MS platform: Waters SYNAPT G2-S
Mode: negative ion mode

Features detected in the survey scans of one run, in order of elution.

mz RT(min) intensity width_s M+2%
164.927 13.46 5.6e2 11 -
551.042 13.46 2.7e2 11 -
529.061 13.47 3.0e3 7 -
258.991 13.47 7.7e2 6 -
213.976 13.49 4.0e2 7 -
200.986 13.49 3.5e2 9 -
312.855 13.49 3.0e2 16 -
121.029 13.49 3.0e2 8 -
340.853 13.49 2.7e2 15 -
353.032 13.49 2.4e2 7 -
160.842 13.51 1.0e3 7 -
162.839 13.51 1.0e3 7 -
310.856 13.51 7.3e2 9 -
207.993 13.51 6.8e2 8 -
321.041 13.51 6.3e2 7 -
184.876 13.51 4.0e2 7 -
320.035 13.51 4.0e2 7 -
160.018 13.51 3.8e2 10 -
215.003 13.51 3.7e2 7 -
215.991 13.51 3.4e2 13 -
320.885 13.53 2.2e3 13 -
180.899 13.53 1.2e3 10 -
200.995 13.53 1.1e3 7 -
186.855 13.53 8.1e2 9 -
422.980 13.53 7.7e2 8 -
326.829 13.53 5.9e2 9 -
188.853 13.53 4.9e2 7 -
205.977 13.53 4.4e2 7 -
126.881 13.53 4.1e2 6 -
308.861 13.53 4.1e2 6 -
128.878 13.53 4.0e2 6 -
228.009 13.53 4.0e2 4 -
173.997 13.53 3.5e2 7 -
332.785 13.53 3.3e2 8 -
170.870 13.53 3.2e2 8 -
410.794 13.53 3.0e2 12 -
172.867 13.53 3.0e2 7 -
164.836 13.53 2.8e2 5 -
165.999 13.53 2.6e2 8 -
138.907 13.53 2.5e2 6 -
276.896 13.54 6.2e2 12 -
136.910 13.54 5.3e2 8 -
182.896 13.54 3.7e2 8 -
476.770 13.54 3.3e2 11 -
341.832 13.54 2.9e2 9 -
189.930 13.54 2.7e2 11 -
338.838 13.54 2.7e2 9 -
132.868 13.54 2.7e2 20 -
328.828 13.54 2.7e2 7 -
283.261 13.54 2.6e2 20 -
146.938 13.57 3.4e3 12 -
336.857 13.57 3.4e3 9 24
102.949 13.57 2.0e3 11 -
340.834 13.57 1.3e3 9 -
411.975 13.57 1.3e3 24 -
262.858 13.57 8.5e2 9 -
466.812 13.57 5.9e2 9 -
482.785 13.57 4.5e2 10 -
188.933 13.57 4.4e2 6 -
476.775 13.57 4.3e2 8 -
166.910 13.57 4.3e2 15 -
408.783 13.57 3.9e2 10 -
303.860 13.57 3.7e2 8 -
282.852 13.57 3.5e2 8 -
134.865 13.57 3.3e2 10 -
410.801 13.57 3.3e2 12 -
292.868 13.57 3.3e2 10 -
472.764 13.57 3.0e2 7 -
468.813 13.57 2.6e2 7 -
414.740 13.57 2.5e2 9 -
196.885 13.59 2.4e3 26 -
150.916 13.59 7.7e2 15 -
308.863 13.59 5.6e2 5 -
335.861 13.59 5.1e2 7 -
334.861 13.59 4.5e2 8 -
408.820 13.59 4.1e2 6 -
187.941 13.59 3.4e2 14 -
348.770 13.59 2.8e2 9 -
486.759 13.59 2.3e2 5 -
342.813 13.61 1.6e3 10 35
194.905 13.61 1.3e3 16 -
298.824 13.61 9.6e2 12 -
342.833 13.61 2.7e2 14 -
294.869 13.61 2.3e2 11 -
340.817 13.62 3.1e2 10 -
453.782 13.62 2.8e2 10 -
258.915 13.62 2.7e2 9 -
152.895 13.64 2.8e3 30 -
307.854 13.64 8.8e2 15 -
240.909 13.64 7.8e2 13 -
263.865 13.64 5.6e2 13 -
180.973 13.64 3.3e2 20 -
326.841 13.66 7.5e2 20 -
206.973 13.66 3.5e2 5 -
416.756 13.66 2.5e2 22 -
394.827 13.67 3.1e2 15 -
237.888 13.67 2.5e2 9 -
332.859 13.69 2.9e2 10 -
196.921 13.69 2.9e2 16 -
352.854 13.69 2.4e2 41 -
